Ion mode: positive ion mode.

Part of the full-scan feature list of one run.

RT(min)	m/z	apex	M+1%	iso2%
28.49	482.390	2.1e5	-	-
28.49	209.659	1.9e5	-	-
28.54	599.232	1.3e6	-	-
28.54	156.990	3.8e5	-	-
28.54	214.004	3.8e5	-	-
28.54	167.013	3.1e5	-	-
28.54	257.190	2.5e5	-	-
28.54	272.258	2.5e5	-	-
28.54	183.010	2.4e5	-	-
28.54	229.142	2.4e5	-	-
28.54	285.911	1.7e5	-	-
28.59	247.658	6.1e5	-	-
28.59	202.996	3.1e5	-	-
28.59	408.332	2.6e5	-	-
28.59	203.971	2.4e5	-	-
28.59	337.274	1.9e5	-	-
28.59	231.116	1.8e5	-	-
28.59	313.274	1.7e5	-	-
28.65	333.300	1.3e6	-	-
28.65	364.342	8.0e5	-	-
28.65	182.985	6.9e5	-	-
28.65	402.268	5.6e5	-	-
28.65	241.222	4.6e5	-	-
28.65	145.284	4.4e5	-	-
28.65	217.180	4.1e5	-	-
28.65	195.993	3.4e5	-	-
28.65	227.145	2.9e5	-	-
28.70	306.300	9.1e5	-	-
28.70	309.131	8.5e5	-	-
28.70	199.988	7.2e5	-	-
28.70	214.090	5.0e5	-	-
28.70	201.976	4.3e5	-	-
28.70	316.285	3.7e5	-	-
28.70	253.216	3.4e5	-	-
28.70	145.285	2.1e5	-	-
28.70	307.263	1.6e5	-	-
28.75	285.221	7.4e5	-	-
28.75	251.185	4.2e5	-	-
28.75	169.977	3.0e5	-	-
28.80	448.350	1.3e6	-	-
28.80	485.113	1.2e6	-	-
28.80	494.173	8.8e5	-	-
28.80	224.186	7.3e5	-	-
28.80	169.977	4.2e5	-	-
28.80	395.220	2.8e5	-	-
28.80	394.243	2.5e5	-	-
28.80	285.206	1.9e5	-	-
28.80	308.900	1.6e5	-	-
28.86	186.956	5.6e5	-	-
28.86	223.064	3.7e5	-	-
28.86	238.201	2.2e5	-	-
28.91	145.283	1.2e6	-	-
28.91	186.981	7.5e5	-	-
28.91	202.996	4.4e5	-	-
28.91	245.993	2.1e5	-	-
28.91	262.180	1.9e5	-	-
28.96	273.167	7.9e5	-	-
28.96	286.906	5.5e5	-	-
28.96	242.248	3.3e5	-	-
28.96	403.266	3.2e5	-	-
28.96	255.211	2.7e5	-	-
28.96	209.661	2.6e5	-	-
29.01	284.911	8.4e5	-	-
29.01	241.216	6.6e5	-	-
29.01	214.090	4.2e5	-	-
29.01	223.096	3.0e5	-	-
29.01	139.988	2.9e5	-	-
29.01	158.986	2.6e5	-	-
29.01	407.748	2.5e5	-	-
29.01	368.264	2.5e5	-	-
29.01	220.011	2.4e5	-	-
29.01	236.939	2.4e5	-	-
29.01	318.300	2.3e5	-	-
29.01	204.991	2.1e5	-	-
29.07	478.353	1.2e6	-	-
29.07	436.306	8.5e5	-	-
29.07	507.388	7.0e5	-	-
29.07	258.243	6.9e5	-	-
29.07	377.232	6.5e5	-	-
29.07	394.259	4.5e5	-	-
29.07	407.279	3.8e5	-	-
29.07	434.335	2.6e5	-	-
29.07	310.201	2.5e5	-	-
29.07	297.279	2.3e5	-	-
29.07	158.961	1.5e5	-	-
29.12	256.263	5.2e5	-	-
29.12	202.996	4.5e5	-	-
29.12	188.054	4.0e5	-	-
29.12	228.007	3.2e5	-	-
29.12	389.269	2.8e5	-	-
29.12	378.330	2.4e5	-	-
29.12	199.206	2.4e5	-	-
29.12	288.225	1.8e5	-	-
29.17	448.350	1.2e6	-	-
29.17	422.327	9.9e5	-	-
29.17	273.167	8.8e5	-	-
29.17	145.282	8.3e5	-	-
29.17	269.247	7.3e5	-	-
29.17	198.017	4.0e5	-	-
29.17	271.206	2.1e5	-	-
29.17	248.159	1.9e5	-	-
29.17	185.989	1.8e5	-	-
29.22	280.162	5.4e5	-	-
29.22	462.358	5.3e5	-	-
29.22	217.180	5.0e5	-	-
29.22	314.269	3.4e5	-	-
29.22	362.326	2.6e5	-	-
29.22	284.266	2.1e5	-	-
29.22	141.983	1.9e5	-	-
29.22	239.162	1.8e5	-	-
29.22	200.996	1.8e5	-	-
29.28	269.247	1.1e6	28	-
29.28	291.195	8.4e5	-	-
29.28	331.209	5.3e5	-	-
29.28	383.219	4.7e5	-	-
29.28	432.280	2.7e5	-	-
29.33	392.280	1.2e6	29	-
29.33	309.131	8.8e5	-	-
29.33	405.017	2.9e5	-	-
29.33	154.990	2.6e5	-	-
29.33	319.937	2.5e5	-	-
29.33	372.769	1.9e5	-	-
29.38	355.070	6.6e5	-	-
29.38	145.282	6.5e5	-	-
29.38	272.258	5.0e5	-	-
29.38	261.017	2.0e5	-	-
29.38	271.227	1.9e5	-	-
29.38	211.206	1.8e5	-	-
29.38	236.149	1.5e5	-	-
29.43	284.911	1.0e6	-	-
29.43	315.301	9.4e5	-	-
29.43	186.981	6.6e5	-	-
29.43	256.259	6.0e5	-	-
29.43	356.352	5.5e5	-	-
29.43	709.393	3.8e5	-	-
29.43	342.300	2.9e5	-	-
29.43	468.390	2.6e5	-	-
29.43	355.288	2.6e5	-	-
29.43	267.232	2.3e5	-	-
29.43	183.010	2.2e5	-	-
29.49	128.133	8.1e5	-	-
29.49	128.132	6.2e5	-	-
29.49	214.090	5.1e5	-	-
29.49	182.190	3.1e5	-	-
29.49	338.342	2.4e5	-	-
29.49	317.193	2.4e5	-	-
29.54	402.770	2.6e5	-	-
29.54	309.204	1.9e5	-	-
29.59	239.225	1.2e6	-	-
29.59	239.162	2.1e5	-	-
29.59	259.206	1.8e5	-	-
29.64	389.269	6.4e5	-	-
29.64	229.141	6.0e5	-	-
29.64	215.125	2.9e5	-	-
29.64	371.316	2.7e5	-	-
29.64	556.442	2.7e5	-	-
29.64	256.644	2.6e5	-	-
29.64	368.292	2.4e5	-	-
29.70	408.360	1.2e6	-	-
29.70	649.228	3.1e5	-	-
29.70	758.530	2.4e5	-	-
29.75	436.306	1.2e6	-	-
29.75	287.258	1.2e6	-	-
29.75	145.280	1.1e6	-	-
29.75	371.400	1.0e6	-	-
29.75	316.284	2.4e5	-	-
29.85	227.983	4.3e5	-	-
